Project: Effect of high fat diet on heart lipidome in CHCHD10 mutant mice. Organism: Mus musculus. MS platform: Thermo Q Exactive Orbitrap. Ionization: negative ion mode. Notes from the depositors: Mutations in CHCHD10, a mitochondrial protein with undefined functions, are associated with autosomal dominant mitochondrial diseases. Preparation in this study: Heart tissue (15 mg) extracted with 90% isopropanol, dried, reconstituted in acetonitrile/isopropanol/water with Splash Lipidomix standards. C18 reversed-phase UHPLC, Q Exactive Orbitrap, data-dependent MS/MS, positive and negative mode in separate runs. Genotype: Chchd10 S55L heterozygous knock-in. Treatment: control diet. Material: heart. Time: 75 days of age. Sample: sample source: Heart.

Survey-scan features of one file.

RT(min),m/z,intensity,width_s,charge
22.75,652.6248,4.5e5,7,1
22.75,1461.9801,3.4e5,8,1
22.75,1039.7948,2.9e5,9,1
22.75,1550.0020,1.9e5,10,1
22.75,1371.9330,1.8e5,7,1
22.75,481.3319,1.0e5,23,-
22.75,776.4320,6.9e4,6,-
22.75,227.0028,6.2e4,5,-
22.75,297.2436,5.5e4,102,-
22.75,454.2896,4.4e4,12,-
22.77,1013.7781,2.0e5,7,1
22.77,610.5603,8.1e4,13,-
22.77,1428.9784,6.8e4,9,-
22.79,581.5262,1.4e5,40,-
22.79,294.1791,1.1e5,126,-
22.79,696.9923,9.8e4,97,-
22.79,283.2636,5.5e4,5,-
22.81,1166.9907,1.1e5,21,-
22.81,1450.2761,1.1e5,10,-
22.81,362.6227,7.6e4,9,-
22.81,1548.8970,7.0e4,10,1
22.81,760.7627,6.1e4,7,-
22.81,901.8953,5.2e4,15,-
22.81,1467.9715,5.1e4,17,-
22.83,1449.7365,3.0e5,8,1
22.83,362.4979,2.6e5,10,-
22.83,362.7489,2.5e5,10,-
22.83,1450.2190,2.0e5,24,-
22.83,1449.6831,1.5e5,8,-
22.83,1452.2302,9.3e4,8,-
22.83,711.4787,6.1e4,8,2
22.83,821.5648,5.3e4,20,-
22.83,1562.9538,5.1e4,9,-
22.85,1455.9759,2.6e5,8,1
22.85,695.9951,2.2e5,156,-
22.85,1451.4453,1.2e5,7,1
22.85,1449.5720,9.1e4,10,-
22.85,481.1614,6.9e4,15,-
22.85,851.4824,5.2e4,9,-
22.87,293.1762,4.7e5,313,-
22.87,801.8071,2.1e5,9,1
22.87,473.2823,1.9e5,27,-
22.87,737.9963,1.5e5,9,2
22.87,1481.9783,1.5e5,10,1
22.87,1488.9306,7.9e4,13,-
22.87,917.8911,6.7e4,9,-
22.87,1533.9319,6.6e4,13,1
22.87,299.2586,6.4e4,14,-
22.87,603.8916,4.8e4,12,-
22.89,697.6546,5.1e5,7,1
22.89,833.4731,3.5e5,21,1
22.89,1411.9615,1.6e5,11,1
22.89,740.6771,1.3e5,8,1
22.89,689.0061,1.3e5,310,-
22.89,369.0008,4.7e4,13,-
22.91,1437.9799,6.0e5,12,1
22.91,1527.0103,5.7e5,21,1
22.91,1450.1301,4.3e5,16,-
22.91,453.2873,1.4e5,84,-
22.91,713.6407,1.1e5,8,-
22.91,369.2526,4.4e4,6,-
22.93,708.6513,4.7e5,9,1
22.93,236.1054,1.3e5,178,-
22.93,1431.9710,1.2e5,11,1
22.93,407.2816,8.7e4,49,-
22.93,725.6422,6.2e4,7,-
22.93,367.2636,4.9e4,12,-
22.93,738.6623,4.4e4,6,-
22.95,1463.9947,6.1e5,12,1
22.95,666.6400,1.6e5,7,1
22.97,694.9950,5.7e5,312,-
22.97,1373.9507,1.9e5,11,1
22.97,1490.0178,6.5e4,12,1
22.97,632.9378,6.0e4,50,1
22.97,1489.9408,5.9e4,18,-
22.97,874.8676,5.8e4,4,-
22.97,242.1760,5.6e4,5,-
22.99,1407.9712,3.6e5,11,1
22.99,790.5392,3.1e5,5,1
22.99,1433.9861,2.6e5,13,1
22.99,885.5501,2.5e5,5,-
22.99,802.5608,2.3e5,5,-
22.99,690.0056,2.2e5,317,-
22.99,828.5767,1.6e5,7,-
22.99,742.5392,1.3e5,6,-
22.99,767.5424,1.3e5,6,-
22.99,746.5141,1.2e5,6,1
22.99,762.5076,1.2e5,6,-
22.99,804.5764,1.1e5,7,-
22.99,878.5915,1.1e5,7,-
22.99,826.5609,9.7e4,7,-
22.99,764.5226,8.5e4,5,-
22.99,774.5443,6.2e4,7,-
22.99,744.5529,5.2e4,4,-
23.03,1457.9840,3.8e5,15,1
23.03,725.9961,3.5e5,8,1
23.03,1198.8768,2.5e5,8,1
23.03,1452.8453,1.8e5,7,3
23.03,363.0021,1.4e5,12,2
23.03,1224.8929,1.4e5,8,1
23.03,726.4979,1.4e5,8,-
23.03,363.2532,1.3e5,9,-
23.03,1452.7532,8.7e4,9,2
23.03,1121.2194,8.6e4,6,2
23.03,1550.9084,6.9e4,20,1
23.03,1452.2910,5.9e4,9,-
23.03,1450.5336,4.9e4,11,1
23.03,693.6529,4.6e4,12,-
23.03,630.9416,4.4e4,24,-
23.05,794.6219,2.9e5,12,1
23.05,1452.2377,1.1e5,9,1
23.05,712.4871,4.7e4,7,-
23.07,379.2689,5.1e5,316,-
23.07,1483.9989,2.8e5,12,1
23.07,835.4848,5.7e4,18,-
23.07,739.0034,5.5e4,11,2
23.07,784.7039,5.1e4,11,-
23.08,1529.0233,2.0e5,20,-
23.08,1242.9065,9.6e4,8,1
23.08,1454.1556,7.9e4,13,-
23.08,1536.9674,6.9e4,57,1
23.08,710.6668,6.4e4,8,-
23.08,804.4667,4.5e4,6,-
23.08,1491.9520,4.5e4,13,-
23.10,722.6667,1.7e5,9,1
23.10,1413.9835,1.4e5,15,1
23.10,242.1765,5.7e4,125,-
23.12,1439.9968,3.4e5,13,1
23.12,1459.9982,2.4e5,16,1
23.12,680.6563,1.7e5,8,1
23.14,1466.0050,4.2e5,6,1
23.14,1530.0370,1.1e5,21,1
23.14,1100.8265,1.1e5,9,1
23.14,451.2925,5.8e4,249,-
23.14,1492.0321,5.2e4,14,1
23.14,959.9383,4.6e4,9,1
23.16,1409.9855,2.6e5,13,1
23.16,843.8545,1.2e5,11,1
23.16,1453.8549,5.8e4,8,-
23.18,1436.0025,3.1e5,14,1
23.18,1375.9632,2.6e5,9,1
23.18,380.2722,1.2e5,312,-
23.18,1453.8178,9.2e4,11,-
23.18,707.0504,4.5e4,39,-
23.22,1459.0208,6.9e4,7,-
23.24,1486.0122,2.2e5,20,1
23.24,768.7090,1.1e5,9,1
23.24,1076.8276,7.7e4,11,1
23.24,915.9126,5.0e4,11,1
23.26,1226.9104,1.9e5,8,1
23.26,1463.0201,9.1e4,19,-
23.26,724.6827,8.6e4,9,1
23.28,1506.0359,3.1e5,26,1
23.30,1442.0118,2.0e5,15,1
23.30,1469.0308,1.4e5,12,1
23.30,1415.9960,1.0e5,14,1
23.30,1413.0063,7.6e4,15,-
23.30,1538.9862,5.9e4,29,1
23.30,1534.9540,5.6e4,43,-
23.30,1114.8430,4.6e4,8,1
23.32,1052.8276,1.3e5,11,1
23.32,1462.0134,1.2e5,25,-
23.32,633.8860,9.9e4,48,-
23.32,846.7566,5.3e4,17,1
23.34,1465.9711,3.6e5,280,-
23.34,1438.0155,1.7e5,19,-
23.34,600.8971,5.3e4,62,-
23.36,881.4778,7.2e4,10,1
23.38,885.5508,3.8e5,4,1
23.38,802.5612,3.8e5,5,1
23.38,746.5139,3.6e5,5,1
23.38,790.5402,3.2e5,6,1
23.38,878.5925,2.9e5,5,1
23.38,828.5771,2.6e5,5,1
23.38,764.5237,2.4e5,5,1
23.38,788.5236,2.1e5,4,1
23.38,887.5646,2.1e5,5,-
23.38,830.5924,2.0e5,7,1
23.38,766.5404,2.0e5,52,-
23.38,854.5921,1.9e5,5,1
23.38,762.5088,1.8e5,5,1
23.38,772.5293,1.5e5,5,1
23.38,714.5084,1.4e5,5,-
23.38,738.5088,1.3e5,6,1
23.38,826.5614,1.3e5,5,-
23.38,740.5233,1.0e5,6,-
23.38,834.5299,9.2e4,5,1
23.38,832.6073,9.1e4,39,-
23.38,635.8826,9.1e4,53,-
23.38,852.5766,8.5e4,6,-
23.38,1378.9846,5.8e4,13,1
23.38,1414.0193,5.7e4,12,-
23.38,850.5598,5.6e4,4,-
23.38,1465.0333,5.3e4,12,-
23.38,831.6603,5.1e4,7,-
23.38,601.8963,5.1e4,63,-
23.38,743.5438,5.0e4,6,-
23.38,857.6762,4.9e4,7,-
23.40,1439.0208,1.3e5,19,-
23.40,602.8922,1.1e5,63,1
23.40,885.9018,9.2e4,11,1
23.42,632.8869,9.1e4,62,-
23.44,1483.0419,4.0e5,26,1
23.46,1508.0534,1.3e5,24,1
23.46,636.8795,6.2e4,55,-
23.48,1418.0136,9.2e4,11,1
23.52,231.9318,3.2e5,112,-
23.52,796.7415,6.9e4,10,1
23.52,1054.8434,6.0e4,13,1
23.52,1445.0302,5.6e4,11,1
23.56,752.7149,6.0e4,8,1
23.58,862.6860,1.4e5,11,1
23.58,1434.0384,1.2e5,12,1
23.60,497.1678,4.9e4,72,-
23.62,1459.0475,4.2e5,12,1
23.62,265.1481,1.2e5,96,-
23.62,848.7729,8.0e4,13,1
23.62,874.7889,7.3e4,10,1
23.62,927.9497,6.5e4,11,1
23.62,1510.0713,5.5e4,23,1
23.64,909.5104,4.5e4,7,1
23.66,1485.0643,9.9e4,19,1
23.68,339.2002,5.8e5,370,-
23.80,1461.0650,1.2e5,12,1
23.82,298.1568,4.9e4,255,-
23.84,1418.1050,5.6e4,12,1
23.84,969.9964,4.8e4,11,1
23.88,902.8204,7.7e4,10,1
23.88,876.8047,7.5e4,10,1
23.88,928.8361,5.6e4,11,1
24.08,424.1783,5.9e4,36,1
24.12,248.9221,4.5e4,129,-
24.14,1486.1668,1.4e5,11,1
24.14,733.0501,7.2e4,75,-
24.14,956.8672,6.0e4,11,1
24.16,930.8518,1.0e5,10,1
24.16,904.8359,7.7e4,11,1
24.22,734.0487,8.0e4,75,-
24.24,735.0448,1.6e5,79,1
24.32,944.8672,4.7e4,10,1
24.38,396.1467,8.7e4,13,1
24.38,410.1624,8.4e4,11,-
24.44,932.8674,6.3e4,11,1
24.44,958.8829,4.7e4,11,1
24.50,377.2733,7.6e4,199,1
24.50,885.5518,7.1e4,5,-
24.54,271.0553,1.3e5,198,-
24.54,378.1541,4.6e4,201,-
24.60,257.8196,6.8e4,130,-
24.84,255.8226,6.5e4,124,-
25.10,790.5411,3.2e5,8,-
25.10,854.5938,1.6e5,8,1
25.10,831.5974,1.3e5,8,-
25.10,885.5521,8.9e4,8,1
25.10,878.5941,8.1e4,8,1
25.10,805.5815,5.6e4,8,-
25.10,826.5625,4.9e4,8,-
25.10,887.5666,4.4e4,10,-
25.16,830.5939,2.8e5,8,-
25.16,791.5445,1.7e5,8,-
25.16,832.6081,1.3e5,8,1
25.16,804.5778,1.1e5,8,-
25.16,746.5155,7.9e4,8,-
25.16,802.5620,5.0e4,8,-
25.16,856.6058,4.7e4,8,-
25.29,496.1032,1.1e5,131,-
25.31,410.1627,1.2e5,161,-
25.33,494.1067,2.1e5,145,-
25.35,396.1468,1.3e5,163,-
25.39,492.1101,2.0e5,137,-
25.49,493.1126,5.3e4,133,-
25.53,1190.0650,1.2e5,7,1
25.53,495.1096,6.2e4,117,-
25.69,424.1785,9.0e4,163,-
25.87,1258.1275,2.8e5,9,1
26.23,831.5976,7.0e4,9,-
26.23,885.5528,6.5e4,6,1
26.23,850.5613,5.8e4,10,-
26.23,804.5780,5.4e4,8,1
26.23,826.5634,4.5e4,8,-
26.29,1326.1900,8.1e4,10,1
26.77,407.1881,6.2e4,157,-
26.83,393.1727,8.4e4,164,-
27.15,361.1640,4.4e4,198,-
27.17,379.1569,8.5e4,158,-
27.31,231.9321,2.3e5,13,-
27.31,269.0439,5.1e4,221,-
27.31,316.9099,4.9e4,13,-
27.31,384.8977,4.5e4,15,-
27.33,299.9197,6.5e4,16,-
27.36,254.0651,9.9e4,201,1
27.36,322.0527,5.1e4,55,-
27.38,367.9072,9.8e4,14,1
27.38,458.0282,8.0e4,7,-
27.38,526.0155,7.8e4,7,-
27.38,622.8795,6.8e4,9,-
27.38,554.8917,6.3e4,5,-
27.38,663.8488,6.2e4,5,-
27.38,527.8728,6.0e4,6,-
27.38,595.8615,5.7e4,7,-
27.38,341.1097,5.4e4,15,-
27.38,390.0405,4.8e4,11,-
27.38,731.8358,4.8e4,6,-
27.40,605.8905,3.2e5,6,-
27.40,537.9024,2.6e5,7,1
27.40,673.8777,2.3e5,7,-
27.40,469.9141,1.8e5,10,-
27.40,578.8704,1.7e5,7,-
27.40,741.8653,1.7e5,7,-
27.40,333.9388,1.5e5,10,-
27.40,401.9262,1.4e5,10,-
27.40,646.8585,1.3e5,9,-
27.40,510.8825,1.3e5,9,-
27.40,503.8825,9.9e4,9,1
27.40,850.8219,8.9e4,9,-
27.40,706.9411,8.8e4,10,1
27.40,435.8949,8.5e4,10,-
27.40,265.9511,8.2e4,10,-
27.40,594.0033,7.6e4,6,-
27.40,442.8950,7.6e4,10,-
27.40,306.9198,6.7e4,10,-
27.40,374.9073,6.2e4,10,-
27.40,797.9663,6.2e4,6,-
27.40,661.9910,6.2e4,6,-
27.40,918.8096,6.1e4,7,1
27.40,729.9785,5.9e4,6,-
27.40,580.8675,5.8e4,6,-
27.40,238.9324,5.6e4,10,-
27.40,799.8237,4.7e4,9,-
27.40,639.8579,4.6e4,7,-
27.42,724.8746,5.9e5,7,1
27.42,792.8621,4.2e5,6,1
27.42,860.8499,3.0e5,6,1
27.42,249.9786,2.3e5,9,-
27.42,928.8377,1.7e5,6,-
27.42,714.8456,1.3e5,7,-
27.42,809.8521,1.2e5,7,-
27.42,439.8893,1.1e5,6,-
27.42,996.8254,1.1e5,5,-
27.42,877.8384,1.1e5,6,-
27.42,782.8341,1.0e5,10,-
27.42,507.8767,9.9e4,5,-
27.42,575.8646,8.3e4,6,-
27.42,825.8264,7.8e4,7,-
27.42,643.8523,7.7e4,7,-
27.42,371.9016,7.4e4,7,-
27.42,571.8700,6.6e4,7,-
27.42,711.8397,6.5e4,5,-
27.42,1064.8124,6.1e4,5,-
27.42,779.8278,5.9e4,5,-
27.42,685.8409,5.3e4,6,-
27.42,549.8654,5.1e4,10,-
27.42,609.5590,5.0e4,7,1
27.42,753.8278,4.7e4,6,-
27.44,604.8731,5.0e5,7,-
27.44,672.8610,3.9e5,7,-
27.44,740.8486,3.3e5,7,-
27.44,235.9264,2.7e5,6,1
27.44,808.8361,2.4e5,7,-
27.44,876.8240,1.7e5,7,-
27.44,944.8122,1.3e5,6,1
27.44,514.8943,9.7e4,9,-
27.44,892.7994,8.7e4,6,-
27.44,1012.8004,8.5e4,6,1
27.44,621.8640,8.3e4,9,-
27.44,582.8818,8.0e4,7,-
27.44,757.8387,7.4e4,9,-
27.44,553.8761,6.8e4,10,-
27.44,893.8149,6.7e4,6,-
27.44,718.8563,6.2e4,4,-
27.44,650.8697,5.7e4,6,-
27.44,1080.7861,5.7e4,5,1
27.44,730.8217,5.6e4,6,-
27.44,934.7893,5.4e4,9,-
27.44,617.8532,5.1e4,9,-
27.44,485.8882,4.5e4,12,-
27.46,536.8854,4.1e5,7,-
27.46,468.8977,2.4e5,9,1
27.46,688.8351,1.2e5,6,-
27.46,400.9101,1.2e5,10,-
27.46,756.8221,1.1e5,7,-
27.46,620.8471,1.1e5,7,-
27.46,332.9227,1.0e5,10,-
27.46,824.8098,9.1e4,6,-
27.46,552.8593,9.0e4,7,-
27.46,689.8517,8.2e4,9,-
27.46,396.8918,7.1e4,10,-
27.46,378.9193,6.9e4,11,-
27.46,834.8496,6.2e4,9,-
27.46,446.9070,6.0e4,9,-
27.46,960.7874,5.3e4,7,1
27.46,692.8572,5.1e4,9,-
27.46,600.8552,4.5e4,7,-
27.48,624.8700,6.7e4,9,-
27.48,698.8745,6.4e4,10,-
27.48,387.1154,5.8e4,15,-
27.48,866.8018,5.8e4,11,-
27.48,798.8121,5.7e4,11,-
27.48,766.8617,5.6e4,10,-
27.48,556.8820,5.1e4,15,-
